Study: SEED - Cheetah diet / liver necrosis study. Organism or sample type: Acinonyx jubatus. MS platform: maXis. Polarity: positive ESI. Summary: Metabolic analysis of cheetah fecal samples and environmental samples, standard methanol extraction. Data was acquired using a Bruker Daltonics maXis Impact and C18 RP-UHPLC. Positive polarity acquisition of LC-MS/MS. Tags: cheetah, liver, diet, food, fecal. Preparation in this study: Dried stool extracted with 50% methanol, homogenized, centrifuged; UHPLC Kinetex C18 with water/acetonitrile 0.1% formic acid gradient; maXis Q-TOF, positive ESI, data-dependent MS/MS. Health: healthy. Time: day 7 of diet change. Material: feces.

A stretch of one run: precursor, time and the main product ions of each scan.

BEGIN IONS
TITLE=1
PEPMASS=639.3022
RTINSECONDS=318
301.1550 100
302.1579 20
329.1501 21
429.1654 95
430.1690 33
431.1817 62
432.1841 19
516.2338 56
637.2857 21
639.3024 36
END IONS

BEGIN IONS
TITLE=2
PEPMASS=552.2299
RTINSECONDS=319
395.2249 66
413.2365 72
414.2411 31
431.2457 27
493.1946 81
494.1990 21
511.2042 100
512.2063 24
529.2150 70
530.2177 21
END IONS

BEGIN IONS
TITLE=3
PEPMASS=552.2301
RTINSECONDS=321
395.2255 73
413.2364 100
414.2406 29
431.2439 30
493.1951 95
494.1971 23
511.2032 79
512.2061 32
529.2133 75
530.2184 23
END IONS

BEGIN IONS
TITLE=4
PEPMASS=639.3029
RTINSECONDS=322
301.1534 100
302.1576 18
303.1370 16
429.1675 63
430.1663 21
431.1814 51
516.2322 33
517.2349 15
637.2899 20
639.2993 27
END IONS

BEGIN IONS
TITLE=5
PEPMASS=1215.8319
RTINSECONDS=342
823.5402 100
824.5437 52
825.5460 16
END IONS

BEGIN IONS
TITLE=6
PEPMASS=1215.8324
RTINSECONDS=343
435.2489 8
819.5085 27
820.5128 28
821.5239 100
822.5279 50
823.5368 42
824.5430 17
825.5291 10
END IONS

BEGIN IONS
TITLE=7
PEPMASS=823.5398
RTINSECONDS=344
429.2381 46
430.2445 18
431.2423 21
435.2481 47
465.2528 24
624.3694 21
624.8724 22
820.5165 21
821.5238 100
823.5340 33
END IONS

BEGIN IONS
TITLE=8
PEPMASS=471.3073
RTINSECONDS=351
109.1020 7
145.1013 5
411.2274 6
427.2209 6
429.2286 11
435.2532 6
447.2467 13
465.2499 6
469.2786 6
471.3078 100
END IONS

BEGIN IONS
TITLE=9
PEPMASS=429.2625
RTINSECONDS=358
95.0487 4
147.1191 4
161.1304 4
193.1566 3
197.1303 3
390.2363 3
395.2957 16
413.2934 4
429.2618 100
END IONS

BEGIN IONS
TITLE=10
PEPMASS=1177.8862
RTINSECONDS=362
339.2692 5
357.2796 100
358.2830 26
375.2897 22
376.2935 6
785.5933 21
786.5966 11
END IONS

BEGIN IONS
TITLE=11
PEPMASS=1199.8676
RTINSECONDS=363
415.2828 100
416.2861 26
417.2897 4
433.2932 13
807.5747 21
808.5783 12
END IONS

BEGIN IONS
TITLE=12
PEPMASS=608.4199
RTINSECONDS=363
215.1795 5
339.2677 6
357.2794 100
358.2833 26
413.2369 8
431.2479 36
432.2512 10
449.2580 36
450.2622 9
467.2687 15
END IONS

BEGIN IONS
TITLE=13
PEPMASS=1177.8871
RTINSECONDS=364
339.2689 12
357.2796 100
358.2828 49
359.2858 6
375.2898 33
376.2933 9
767.5827 5
785.5930 27
786.5966 15
END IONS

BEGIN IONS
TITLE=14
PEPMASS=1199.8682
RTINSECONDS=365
413.2668 7
415.2825 100
416.2860 25
417.2891 4
433.2932 13
807.5743 18
808.5781 9
END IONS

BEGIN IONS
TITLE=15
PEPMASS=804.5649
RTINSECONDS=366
357.2794 18
358.2833 5
413.2669 100
414.2705 25
415.2822 51
416.2861 8
433.2927 6
END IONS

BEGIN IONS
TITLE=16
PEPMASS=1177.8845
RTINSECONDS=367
339.2696 8
355.2640 6
357.2796 100
358.2827 22
375.2890 14
376.2929 4
785.5948 6
END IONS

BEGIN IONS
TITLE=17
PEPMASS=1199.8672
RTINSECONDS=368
357.2776 6
413.2680 88
414.2719 30
415.2814 100
416.2870 17
417.3014 4
433.2890 15
807.5743 16
808.5807 10
809.5884 4
END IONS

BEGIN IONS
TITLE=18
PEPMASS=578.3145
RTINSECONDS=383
498.3035 6
514.2913 5
516.3210 5
517.3242 5
542.3126 5
560.3042 6
578.3150 100
END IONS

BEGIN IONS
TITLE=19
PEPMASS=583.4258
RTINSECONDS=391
293.1786 24
294.1830 4
311.1892 82
312.1930 15
329.2007 100
330.2048 15
347.2113 52
348.2153 12
583.4249 23
END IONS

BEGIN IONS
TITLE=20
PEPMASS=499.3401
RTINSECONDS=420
397.2429 27
398.2424 6
415.2520 54
416.2581 8
433.2641 78
434.2643 20
451.2739 88
452.2755 16
453.2744 5
499.3383 100
END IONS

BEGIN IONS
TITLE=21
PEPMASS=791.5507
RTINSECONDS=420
359.2933 9
397.2441 8
399.3251 7
415.2524 53
416.2562 14
433.2620 74
434.2648 24
451.2739 100
452.2778 31
791.5485 71
END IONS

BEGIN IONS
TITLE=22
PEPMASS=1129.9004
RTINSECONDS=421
263.2022 5
323.2746 6
341.2845 15
359.2949 100
360.2980 29
361.3035 5
END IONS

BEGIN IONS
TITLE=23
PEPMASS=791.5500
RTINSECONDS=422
397.2389 10
415.2517 60
416.2556 10
433.2640 86
434.2670 12
451.2742 100
452.2777 29
453.2810 5
469.2729 5
791.5497 57
END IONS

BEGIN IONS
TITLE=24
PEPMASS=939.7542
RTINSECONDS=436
339.2216 21
345.2388 23
357.2320 41
358.2356 9
375.2427 18
453.3368 5
639.4872 100
640.4899 39
641.4925 8
END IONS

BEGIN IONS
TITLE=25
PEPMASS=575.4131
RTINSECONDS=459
513.2936 28
514.2990 10
572.0330 5
575.4133 100
END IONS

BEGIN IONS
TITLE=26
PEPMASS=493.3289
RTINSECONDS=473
491.3126 2
493.3286 100
END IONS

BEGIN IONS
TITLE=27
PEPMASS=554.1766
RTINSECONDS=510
223.0651 96
225.0430 51
266.9992 30
281.0513 34
285.0089 40
299.0611 49
355.0700 85
356.0686 39
357.0694 24
551.6328 100
END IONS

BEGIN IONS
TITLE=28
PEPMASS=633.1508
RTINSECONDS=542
223.0648 5
225.0568 5
285.0106 3
287.0073 3
299.0616 5
355.0684 6
356.0747 5
357.0681 12
358.0704 4
633.1498 100
END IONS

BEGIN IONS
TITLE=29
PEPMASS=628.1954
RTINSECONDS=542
223.0639 55
225.0441 21
267.0003 20
285.0097 36
299.0627 38
355.0707 100
356.0714 36
357.0664 20
359.0279 19
371.1025 23
END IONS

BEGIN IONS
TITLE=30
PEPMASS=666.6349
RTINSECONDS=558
283.2713 6
284.8129 13
285.8145 6
309.2795 13
310.2848 6
311.2955 100
312.2997 21
664.4724 5
666.6399 24
END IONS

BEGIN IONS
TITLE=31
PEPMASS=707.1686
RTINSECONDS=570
223.0615 5
281.0519 2
301.0592 2
355.0693 6
356.0688 5
357.0681 10
360.0333 4
361.0279 4
431.0886 3
707.1688 100
END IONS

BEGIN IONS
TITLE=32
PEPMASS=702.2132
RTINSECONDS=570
223.0635 54
285.0108 20
299.0627 44
341.0175 21
355.0693 100
356.0735 30
357.0684 23
359.0284 29
371.1033 35
429.0909 22
END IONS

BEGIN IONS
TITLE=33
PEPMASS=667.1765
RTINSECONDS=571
221.0844 23
225.0440 29
299.0629 20
311.2964 80
341.0174 37
355.0715 32
359.0302 100
360.0325 33
361.0272 25
429.0878 40
END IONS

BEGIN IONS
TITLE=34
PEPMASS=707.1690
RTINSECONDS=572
223.0612 4
225.0447 3
299.0632 4
301.0579 3
355.0705 6
356.0690 3
357.0694 9
358.0696 4
361.0255 3
707.1679 100
END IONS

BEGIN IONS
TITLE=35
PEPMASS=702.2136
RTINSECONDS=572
223.0639 38
281.0526 23
285.0097 29
299.0627 30
355.0693 100
356.0716 29
357.0677 23
359.0283 28
371.1029 24
429.0900 21
END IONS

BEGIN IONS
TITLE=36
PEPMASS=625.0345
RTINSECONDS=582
477.9895 4
540.0062 11
622.0286 100
623.0325 18
END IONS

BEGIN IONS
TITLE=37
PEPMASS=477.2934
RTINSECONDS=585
91.0533 8
147.1161 6
177.0126 4
253.0418 100
254.0470 11
309.1057 41
310.1071 8
327.1125 4
365.1684 33
END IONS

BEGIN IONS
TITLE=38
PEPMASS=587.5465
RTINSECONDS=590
475.9885 3
558.0161 14
585.4539 2
586.0441 9
587.5522 100
END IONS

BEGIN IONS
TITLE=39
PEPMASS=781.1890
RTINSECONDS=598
223.0647 5
299.0615 11
300.0626 6
355.0697 16
356.0711 10
357.0672 16
358.0688 6
360.0309 6
373.0980 6
781.1886 100
END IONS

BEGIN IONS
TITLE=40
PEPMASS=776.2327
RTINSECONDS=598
223.0643 30
281.0516 24
285.0104 20
299.0617 33
355.0703 100
356.0728 28
357.0676 26
359.0270 26
371.1020 33
429.0888 20
END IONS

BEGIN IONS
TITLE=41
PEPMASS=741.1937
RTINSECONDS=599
149.0451 40
167.0554 24
239.0955 32
281.0518 58
299.0623 100
300.0621 29
341.0180 24
355.0702 24
359.0285 62
415.0363 33
END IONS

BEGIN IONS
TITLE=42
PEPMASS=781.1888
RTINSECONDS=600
223.0627 8
299.0604 8
355.0682 17
356.0699 12
357.0690 16
358.0675 6
359.0278 8
360.0296 7
373.0976 7
781.1870 100
END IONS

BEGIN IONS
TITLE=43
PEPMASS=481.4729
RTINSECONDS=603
198.1870 18
225.2310 23
226.2182 95
227.2188 12
243.2406 12
281.2964 11
282.2805 100
283.2844 12
299.3021 13
310.3093 15
END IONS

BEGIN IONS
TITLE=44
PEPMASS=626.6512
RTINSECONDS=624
476.9988 6
477.9920 8
541.0071 14
542.0106 8
559.0200 5
623.0324 100
624.0341 70
625.0347 9
END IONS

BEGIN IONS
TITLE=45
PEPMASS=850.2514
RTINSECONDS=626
223.0638 21
285.0088 20
299.0622 36
341.0193 14
355.0698 100
356.0705 38
357.0705 20
359.0291 32
371.1008 35
429.0868 27
END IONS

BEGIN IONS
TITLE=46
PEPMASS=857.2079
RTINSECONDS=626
190.9026 7
300.0630 6
355.0703 12
356.0716 10
357.0671 11
358.0695 7
373.0957 7
431.0872 5
855.2072 100
857.2045 72
END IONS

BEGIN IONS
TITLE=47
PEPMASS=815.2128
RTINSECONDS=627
149.0458 17
167.0541 20
239.0949 32
281.0517 24
285.0096 18
299.0612 50
355.0714 100
356.0716 32
357.0677 20
359.0267 31
END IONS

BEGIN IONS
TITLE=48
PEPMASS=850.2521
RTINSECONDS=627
223.0623 16
285.0095 15
299.0616 28
355.0698 100
356.0714 43
357.0703 22
359.0279 22
371.1014 32
372.1008 16
429.0887 23
END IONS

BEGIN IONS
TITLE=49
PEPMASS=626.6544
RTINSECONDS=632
393.9701 5
476.9972 6
477.9956 5
540.0014 5
541.0121 11
542.0163 7
559.0254 6
623.0308 100
624.0321 68
625.0320 7
END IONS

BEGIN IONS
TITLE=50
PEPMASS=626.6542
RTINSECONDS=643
331.9536 4
394.9792 4
456.9930 6
479.0016 5
540.0011 6
541.0085 15
542.0163 6
623.0309 100
624.0344 81
625.0378 11
END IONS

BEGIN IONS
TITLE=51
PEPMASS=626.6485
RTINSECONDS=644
456.9927 5
478.9907 7
540.0002 6
541.0093 14
542.0098 5
559.0114 6
622.0276 6
623.0314 100
624.0347 77
625.0410 12
END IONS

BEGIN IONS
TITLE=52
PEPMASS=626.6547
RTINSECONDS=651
355.0658 4
393.9727 5
456.9945 5
477.9914 6
541.0051 15
542.0129 9
559.0176 7
623.0302 100
624.0351 72
625.0408 8
END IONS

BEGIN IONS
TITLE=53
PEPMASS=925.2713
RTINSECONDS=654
299.0627 28
355.0703 100
356.0723 34
357.0691 22
359.0283 29
371.1013 38
372.1000 19
429.0895 34
430.0896 19
445.1199 21
END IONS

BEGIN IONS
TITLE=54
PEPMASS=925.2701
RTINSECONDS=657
223.0621 20
281.0532 17
299.0622 35
355.0712 100
356.0701 28
357.0684 23
359.0266 27
371.0992 34
429.0870 35
430.0880 15
END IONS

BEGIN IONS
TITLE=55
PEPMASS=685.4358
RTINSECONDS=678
685.4366 100
END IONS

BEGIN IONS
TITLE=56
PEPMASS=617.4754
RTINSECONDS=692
393.9733 7
455.9892 6
476.0020 7
477.9886 16
540.0052 28
558.0163 10
559.5172 100
560.5216 40
561.5184 8
615.5750 8
END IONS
